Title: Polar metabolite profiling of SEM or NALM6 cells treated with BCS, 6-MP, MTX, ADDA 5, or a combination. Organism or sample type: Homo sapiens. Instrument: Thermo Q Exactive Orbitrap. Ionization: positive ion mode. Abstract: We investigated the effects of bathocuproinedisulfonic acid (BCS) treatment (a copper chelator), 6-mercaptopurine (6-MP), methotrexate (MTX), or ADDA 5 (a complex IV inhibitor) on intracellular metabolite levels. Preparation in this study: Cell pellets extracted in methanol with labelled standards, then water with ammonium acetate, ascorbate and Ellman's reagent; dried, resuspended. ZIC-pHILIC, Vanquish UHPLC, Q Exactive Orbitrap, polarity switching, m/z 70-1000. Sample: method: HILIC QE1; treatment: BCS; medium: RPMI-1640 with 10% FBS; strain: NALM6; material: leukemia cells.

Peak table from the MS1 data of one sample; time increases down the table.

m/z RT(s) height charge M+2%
124.096 709 6.7e4 - -
248.040 709 6.7e4 - -
184.006 709 5.4e4 - -
440.943 709 4.2e4 - -
241.027 709 4.2e4 - -
206.055 709 4.0e4 - -
168.011 710 5.1e4 - -
245.077 712 7.4e4 - -
493.093 712 4.2e4 - -
344.048 714 5.7e5 1 -
633.160 714 4.1e5 1 -
407.043 714 2.2e5 1 -
402.087 714 2.1e5 - -
289.066 714 1.6e5 - -
288.082 714 1.5e5 - -
159.040 714 1.2e5 - -
351.150 714 1.1e5 - -
350.056 714 1.1e5 - -
464.081 714 7.6e4 - -
360.055 714 7.5e4 - -
364.146 714 5.6e4 - -
611.178 714 5.5e4 - -
392.082 714 4.5e4 - -
129.066 714 4.4e4 - -
621.318 714 4.4e4 - -
179.045 714 4.4e4 - -
542.085 714 4.2e4 - -
485.172 714 4.1e4 - -
270.071 714 4.0e4 - -
396.998 714 3.1e4 - -
640.044 715 1.3e5 - -
710.364 715 6.5e4 - -
480.098 717 1.4e5 - -
520.104 717 1.3e5 1 -
403.061 717 1.1e5 - -
463.071 717 5.7e4 - -
485.053 717 5.0e4 - -
124.051 717 5.0e4 - -
507.259 717 4.2e4 - -
425.043 717 4.1e4 - -
185.111 717 4.1e4 - -
368.164 717 3.8e4 - -
423.016 717 3.3e4 - -
125.084 718 3.5e5 - -
189.159 718 1.5e5 - -
188.175 718 6.1e4 - -
163.111 718 4.6e4 - -
285.155 718 4.3e4 - -
234.077 718 4.0e4 - -
621.193 718 3.6e4 - -
135.055 718 3.2e4 - -
227.102 718 3.2e4 - -
407.985 720 1.1e5 - -
369.249 720 8.3e4 - -
828.589 720 5.1e4 - -
621.443 720 5.0e4 - -
186.039 720 3.5e4 - -
446.083 720 3.4e4 - -
424.101 722 2.9e5 1 -
412.940 722 4.8e4 - -
112.095 722 3.5e4 - -
124.092 723 1.5e5 - -
333.092 723 9.0e4 - -
99.079 725 5.0e5 1 -
116.070 725 3.2e5 - -
133.097 725 1.8e5 - -
124.083 725 1.4e5 - -
334.076 725 8.5e4 - -
115.086 725 7.2e4 - -
149.082 725 4.6e4 - -
184.943 730 4.5e4 - -
99.079 732 4.5e5 - -
124.082 732 1.9e5 - -
162.961 732 8.7e4 - -
126.093 732 5.6e4 - -
195.135 732 3.2e4 - -
136.062 733 8.0e5 - -
139.988 733 3.8e4 - -
438.098 735 3.9e4 - -
390.958 735 3.6e4 - -
403.118 735 3.3e4 - -
184.108 736 4.2e5 - -
380.082 736 2.1e5 1 -
345.045 736 1.4e5 - -
407.019 736 5.1e4 - -
180.972 736 3.7e4 - -
327.034 736 3.5e4 - -
312.126 736 3.3e4 - -
363.055 738 7.9e5 1 3
408.113 738 2.0e5 - -
386.071 738 6.0e4 - -
171.028 738 4.2e4 - -
339.055 738 3.5e4 - -
125.090 740 6.2e5 - -
358.076 743 3.4e4 - -
618.943 745 5.7e4 - -
385.037 746 5.0e5 1 -
99.079 746 3.1e5 - -
545.980 748 2.0e5 1 -
347.071 748 1.8e5 - -
401.011 748 1.4e5 - -
152.056 748 1.3e5 - -
119.085 748 8.2e4 - -
444.031 748 7.2e4 - -
567.962 748 5.9e4 - -
123.040 748 5.8e4 - -
439.044 748 5.5e4 - -
563.977 748 4.7e4 - -
317.050 748 4.4e4 - -
369.054 748 4.2e4 - -
513.119 748 3.4e4 - -
310.008 748 3.2e4 - -
828.423 750 3.8e4 - -
161.128 755 6.8e4 - -
144.102 755 4.6e4 - -
709.790 755 4.6e4 - -
393.003 755 3.8e4 - -
377.118 755 3.8e4 - -
710.363 755 3.4e4 - -
366.066 759 1.2e5 1 -
371.022 759 9.9e4 - -
455.080 759 5.0e4 - -
128.953 759 4.3e4 - -
154.097 761 3.3e4 - -
147.040 768 3.7e4 - -
508.002 771 7.5e4 - -
228.975 771 4.9e4 - -
169.977 771 4.9e4 - -
177.050 771 4.6e4 - -
191.066 771 4.5e4 - -
278.086 771 4.2e4 - -
98.071 773 4.8e5 - -
216.086 773 5.8e4 - -
231.097 773 3.7e4 - -
136.062 774 6.6e5 - -
100.063 774 1.3e5 - -
857.266 774 3.1e4 - -
621.151 776 7.8e4 - -
485.219 776 3.2e4 - -
714.641 781 7.0e4 - -
779.609 781 5.9e4 - -
714.558 784 4.9e4 3 -
98.071 786 4.7e5 - -
99.079 786 3.2e5 - -
100.063 786 1.2e5 - -
114.066 786 8.1e4 - -
85.039 786 7.6e4 - -
125.084 787 1.6e5 - -
124.082 787 1.2e5 - -
779.426 787 7.2e4 - -
714.724 787 5.9e4 - -
347.071 787 4.9e4 - -
857.168 787 3.2e4 - -
779.517 791 5.5e4 - -
714.473 791 4.6e4 3 -
714.975 791 4.6e4 - -
367.134 792 1.1e5 - -
258.060 792 3.7e4 - -
665.127 794 9.4e4 1 -
304.066 796 2.5e5 1 -
360.032 796 2.2e5 1 -
99.079 796 1.6e5 - -
194.044 796 9.6e4 - -
276.071 796 9.3e4 - -
212.055 796 6.3e4 - -
388.022 796 5.4e4 - -
286.055 796 5.0e4 - -
366.040 797 1.6e5 1 -
119.085 797 9.0e4 - -
382.014 797 3.4e4 - -
403.048 797 3.3e4 - -
828.087 799 3.4e4 - -
137.103 804 8.1e5 - -
147.076 804 3.6e5 - -
246.181 804 1.3e5 - -
191.076 804 7.9e4 - -
118.079 804 6.1e4 - -
154.123 804 6.0e4 - -
779.334 804 4.3e4 - -
136.100 804 4.1e4 - -
255.097 804 4.1e4 - -
130.050 806 2.8e5 - -
130.086 806 2.8e5 - -
363.055 806 4.4e4 - -
199.091 806 4.2e4 - -
84.081 806 4.0e4 - -
88.076 809 1.5e5 - -
125.085 809 1.4e5 - -
734.981 809 7.6e4 - -
164.930 812 3.2e4 - -
196.016 814 8.3e4 - -
136.062 815 7.1e5 - -
99.079 815 4.5e5 - -
125.084 815 2.1e5 - -
203.102 815 1.9e5 - -
119.085 815 1.3e5 - -
126.093 815 3.7e4 - -
371.021 815 3.3e4 - -
124.082 817 1.7e5 - -
124.093 817 8.0e4 - -
